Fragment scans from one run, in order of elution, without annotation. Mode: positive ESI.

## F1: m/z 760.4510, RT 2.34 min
140.113 100
185.135 89
84.048 62
102.060 52
647.871 30
760.442 25
86.100 21
342.209 20
702.861 18
226.128 18
518.266 18
641.388 17
517.328 16
647.368 16
646.367 15
703.869 14
268.275 13
680.373 13
296.173 12
70.071 12
561.812 12
462.235 10
167.122 10
404.233 10
195.120 10
447.735 10
502.780 10
310.144 9

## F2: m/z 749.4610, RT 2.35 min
185.134 100
140.113 48
226.128 40
86.101 19
186.140 15
296.164 15
115.089 14
70.069 14
262.109 12
578.300 10
746.493 7
84.048 7
339.203 6
564.396 6
102.062 6
268.276 6
276.178 6
199.180 6
198.129 6
473.295 6
169.102 5
163.087 5
664.352 5
97.104 5
745.435 5
649.328 5
639.402 5
321.209 4

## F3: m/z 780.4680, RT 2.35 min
185.135 100
140.112 51
136.081 38
115.090 30
226.125 30
198.130 13
70.069 11
247.113 10
249.169 9
102.061 9
296.172 8
186.139 8
138.096 6
219.116 6
389.199 6
663.405 5
141.116 5
250.157 5
548.411 5
86.101 4
344.170 4
167.122 4
690.375 4
139.129 4
706.317 4
202.090 3
84.049 3
702.388 3

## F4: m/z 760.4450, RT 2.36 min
185.135 100
140.113 53
84.050 50
102.058 48
518.264 29
404.242 27
517.308 22
136.078 17
647.376 16
677.357 15
582.262 15
70.070 14
685.284 14
86.100 13
268.271 13
296.158 12
709.413 12
647.852 11
554.282 11
446.286 10
634.361 10
226.128 10
505.273 10
512.291 9
365.111 9
370.308 9
199.183 9
730.317 9

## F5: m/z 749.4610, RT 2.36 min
185.134 100
140.110 43
115.091 31
86.101 28
70.069 22
226.128 16
186.136 14
102.058 12
84.048 10
197.132 9
564.416 9
296.169 9
167.124 8
708.312 8
198.130 7
569.267 6
101.075 6
294.191 6
141.111 6
745.515 6
339.208 6
552.322 6
567.805 6
136.086 5
729.376 5
649.349 5
556.335 4
227.119 4

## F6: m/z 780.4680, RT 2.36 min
185.134 100
140.111 43
136.081 36
226.127 23
115.090 15
198.130 12
186.138 10
548.420 10
296.171 10
70.070 10
102.061 8
86.101 7
141.115 7
729.497 6
219.124 6
233.135 5
84.046 5
389.201 5
246.137 5
202.099 4
247.112 4
249.165 4
119.057 4
297.167 4
167.125 4
129.071 4
209.102 3
775.367 3

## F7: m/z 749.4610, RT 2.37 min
185.134 100
140.110 48
115.092 35
226.125 28
70.069 15
186.138 14
198.132 14
86.101 14
196.152 9
84.050 7
136.085 6
102.057 6
199.135 6
225.124 6
564.263 6
746.451 6
227.136 6
312.113 5
483.783 5
346.224 5
362.269 5
315.170 5
546.403 5
537.522 4
609.352 4
489.294 4
112.113 4
256.131 4

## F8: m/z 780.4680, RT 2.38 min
185.135 100
140.113 40
136.081 27
226.126 24
115.090 22
186.138 14
296.169 14
70.069 13
84.047 11
198.132 8
549.415 5
344.173 4
116.093 4
102.058 4
249.170 4
202.093 3
86.100 3
119.054 3
268.739 3
475.243 3
167.126 3
247.111 3
602.308 3
101.077 3
548.430 3
169.145 3
246.132 3
303.213 3

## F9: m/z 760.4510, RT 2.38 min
140.113 100
185.136 96
102.061 83
84.051 56
297.163 27
533.273 27
760.444 24
86.101 21
518.273 21
181.101 20
529.294 19
564.202 17
561.821 17
226.127 16
647.367 15
458.722 14
504.779 14
546.793 14
139.057 13
594.872 13
167.126 13
751.452 13
647.863 12
117.073 12
694.404 12
562.325 12
509.260 11
233.226 11

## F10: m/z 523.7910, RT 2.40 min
226.261 100
136.081 89
84.050 27
107.053 24
126.063 18
147.049 16
325.130 14
233.098 13
139.059 12
212.059 12
212.127 12
87.058 12
188.078 10
275.115 10
227.258 10
438.263 10
170.101 9
91.060 9
191.085 9
199.079 9
252.058 9
97.105 8
115.053 8
482.315 8
483.165 8
125.073 8
121.095 8
171.086 8

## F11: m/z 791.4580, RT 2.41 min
140.112 100
84.048 74
185.137 70
102.060 59
136.079 36
115.088 24
758.415 21
191.073 16
81.073 16
666.336 16
769.438 16
155.128 14
791.464 13
186.129 13
86.105 13
494.248 13
597.867 12
227.109 12
595.325 12
154.131 12
496.268 11
569.790 11
84.083 11
739.360 11
350.207 11
295.289 10
141.120 9
319.168 9

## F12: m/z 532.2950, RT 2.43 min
226.260 100
136.081 93
91.058 17
227.264 12
107.054 12
84.048 11
119.053 10
233.101 9
87.059 8
126.060 7
146.065 7
102.059 6
171.081 6
137.084 5
181.066 5
188.076 5
261.096 5
217.091 5
199.079 5
327.305 5
275.111 5
116.075 5
278.120 5
189.092 5
153.071 4
157.067 4
139.054 4
125.075 4

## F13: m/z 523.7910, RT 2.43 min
136.081 100
226.261 99
91.059 32
107.053 16
125.076 14
212.249 13
102.059 13
116.072 13
172.082 12
147.049 12
240.113 11
330.118 10
156.085 10
172.062 10
328.297 10
227.262 9
149.136 9
115.050 9
223.075 9
209.061 8
321.293 8
325.125 8
209.099 8
251.092 8
70.037 7
320.086 7
111.060 7
421.329 7

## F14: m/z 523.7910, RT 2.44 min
136.080 100
226.258 50
107.053 29
233.093 19
227.269 13
116.074 12
95.089 11
91.059 11
146.068 10
108.054 10
150.025 10
268.101 10
185.062 9
188.080 9
110.063 9
143.084 9
154.085 9
84.050 9
282.286 8
422.311 8
170.096 8
328.165 8
385.120 7
111.062 7
183.077 7
211.087 7
108.084 7
251.131 7

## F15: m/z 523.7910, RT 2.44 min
136.083 100
126.059 54
226.259 48
107.054 29
147.050 25
91.058 19
233.092 18
367.150 17
75.035 17
174.096 16
143.084 15
216.091 15
145.068 14
278.123 14
261.108 13
102.055 12
252.276 12
120.089 12
119.051 12
137.091 12
129.074 12
148.052 11
212.061 11
146.065 11
319.981 11
87.059 10
70.063 10
109.099 10

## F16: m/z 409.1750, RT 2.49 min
409.175 100
130.070 11
338.849 9
403.739 6
84.084 4
185.115 4
219.137 4
186.087 3
356.890 3
190.119 3
135.048 3
140.146 3
98.027 3
139.088 3
290.180 3
119.083 2
162.110 2
356.849 2
260.119 2
91.062 2
109.079 2
296.361 2
98.103 2
121.066 2
120.070 2
146.071 2
230.882 2
243.112 2

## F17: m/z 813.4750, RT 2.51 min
140.113 100
185.136 93
84.047 65
70.071 58
102.059 54
136.085 41
659.351 35
319.176 34
91.058 34
576.351 34
608.280 34
226.122 32
115.093 31
721.556 29
804.955 28
611.295 25
479.745 24
543.286 24
169.101 22
198.130 21
269.048 21
600.820 21
595.297 20
97.108 19
186.136 19
296.282 19
535.258 19
137.078 19

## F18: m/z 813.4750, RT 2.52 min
185.134 100
102.060 40
136.080 39
140.111 33
84.048 32
138.090 24
601.827 19
571.476 19
70.069 19
813.480 19
186.133 17
572.261 17
352.276 16
297.082 16
599.250 15
764.435 14
779.431 13
543.271 13
226.127 13
86.099 13
555.242 12
763.961 12
746.468 12
799.547 12
121.105 12
646.338 12
769.421 11
511.848 11

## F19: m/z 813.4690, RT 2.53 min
136.079 100
185.134 95
140.111 68
84.049 51
102.057 50
226.125 43
154.124 35
355.105 32
384.288 32
264.138 30
86.100 27
296.177 27
248.129 26
70.066 26
414.275 26
725.389 25
729.360 25
366.319 24
747.785 24
764.436 22
672.872 21
675.401 21
211.142 20
731.296 20
673.421 19
743.434 19
198.123 19
677.840 18

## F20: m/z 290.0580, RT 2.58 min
216.018 100
244.051 37
210.061 27
105.037 23
199.028 17
217.022 17
171.033 15
133.031 13
211.066 12
227.022 11
160.046 11
189.006 10
132.049 10
154.072 8
245.051 6
127.059 5
229.027 5
188.021 5
182.066 4
216.057 4
218.024 4
155.078 4
198.047 3
172.045 3
147.032 3
190.008 3
200.083 3
215.022 3

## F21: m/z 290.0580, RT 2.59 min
216.018 100
244.050 38
210.062 36
199.029 22
105.038 22
217.025 17
171.031 16
160.047 15
132.048 14
227.026 13
211.066 11
133.030 10
154.072 9
189.008 8
77.042 6
172.043 6
182.066 5
147.033 5
188.022 5
245.054 5
229.026 4
133.015 4
129.072 4
89.044 4
155.077 4
104.053 3
131.089 3
200.031 3

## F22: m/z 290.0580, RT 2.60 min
216.019 100
210.061 27
244.049 27
105.039 14
199.026 13
189.007 12
217.023 11
160.046 11
211.068 11
171.033 9
133.033 9
182.064 9
132.048 9
227.024 8
218.019 6
172.040 6
77.041 5
245.055 5
127.058 5
154.069 5
228.022 4
147.031 4
212.075 3
89.044 3
103.057 3
155.078 3
129.041 2
159.050 2

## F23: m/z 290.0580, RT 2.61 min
216.018 100
244.051 30
210.062 24
217.018 18
105.038 18
199.029 15
171.031 13
132.048 13
189.007 12
160.047 10
211.067 10
182.068 7
133.034 7
227.022 6
172.045 6
127.057 5
245.051 5
147.032 5
77.042 4
106.042 4
228.026 4
133.013 4
218.012 3
188.018 3
103.059 3
129.037 3
130.067 3
201.029 3

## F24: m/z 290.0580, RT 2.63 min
216.018 100
244.049 32
210.064 26
105.039 25
160.046 17
132.050 16
133.034 16
217.024 15
189.007 14
199.027 13
130.069 13
227.024 11
171.032 10
211.065 9
218.019 7
245.055 7
229.027 5
154.071 5
191.021 5
182.066 5
129.036 5
128.052 5
198.049 5
145.018 4
147.029 4
115.056 4
77.043 4
216.058 3

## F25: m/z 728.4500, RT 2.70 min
226.127 100
115.091 73
249.168 43
86.100 41
268.273 33
102.060 32
244.137 24
316.149 21
570.335 20
84.048 19
136.078 17
435.262 17
169.135 15
373.220 15
70.069 14
105.071 14
339.208 12
170.148 12
138.100 11
294.188 11
515.339 11
415.250 11
506.339 10
440.235 10
269.280 10
585.312 10
386.200 9
463.283 9

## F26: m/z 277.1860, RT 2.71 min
179.112 100
235.177 94
133.916 31
149.910 28
132.907 27
150.918 22
103.060 17
236.180 16
167.924 14
91.058 13
219.146 11
163.082 11
123.049 11
116.065 10
217.163 9
131.093 9
129.067 7
143.092 7
218.925 6
141.072 6
180.118 6
145.069 6
151.929 6
129.077 5
147.045 5
155.897 5
119.088 5
105.076 5

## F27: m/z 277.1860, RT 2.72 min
235.178 100
179.113 88
133.917 32
163.077 17
236.180 16
132.908 13
219.145 13
131.090 12
149.912 12
91.057 11
105.071 11
217.165 10
167.922 10
123.049 9
180.116 9
103.058 7
150.918 7
107.053 7
159.123 6
159.084 6
133.103 6
128.065 5
157.108 5
201.135 5
201.055 5
173.100 4
115.057 4
143.090 4

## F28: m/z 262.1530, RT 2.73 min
246.120 100
247.127 33
262.152 26
203.137 16
186.097 13
187.105 13
232.104 11
206.087 5
188.109 4
173.090 4
248.128 4
146.101 4
145.072 3
202.130 3
160.116 3
145.093 2
205.084 2
117.076 2
132.085 1
133.912 1
233.108 1
144.087 1
147.072 1
103.059 1
216.143 1
172.080 1
160.083 1
131.053 1

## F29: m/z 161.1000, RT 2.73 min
131.053 100
121.070 67
103.058 66
105.074 61
91.058 61
145.071 59
146.077 52
115.059 52
77.042 44
127.058 36
117.073 34
128.068 30
132.061 19
116.063 11
147.081 11
129.071 10
102.048 8
122.071 8
106.074 7
79.058 7
118.080 6
104.061 5
78.047 5
89.046 5
93.077 4
119.052 4
126.050 4
107.055 4

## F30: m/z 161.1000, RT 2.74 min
131.054 100
145.069 53
103.058 49
105.074 47
121.070 40
115.059 35
146.079 34
128.066 32
91.058 32
77.043 32
127.058 30
117.074 26
132.058 11
116.065 9
161.101 9
92.062 8
129.075 8
79.058 7
133.104 6
107.053 6
102.051 4
106.076 4
122.071 3
102.042 3
141.075 3
104.064 3
93.071 3
78.048 3
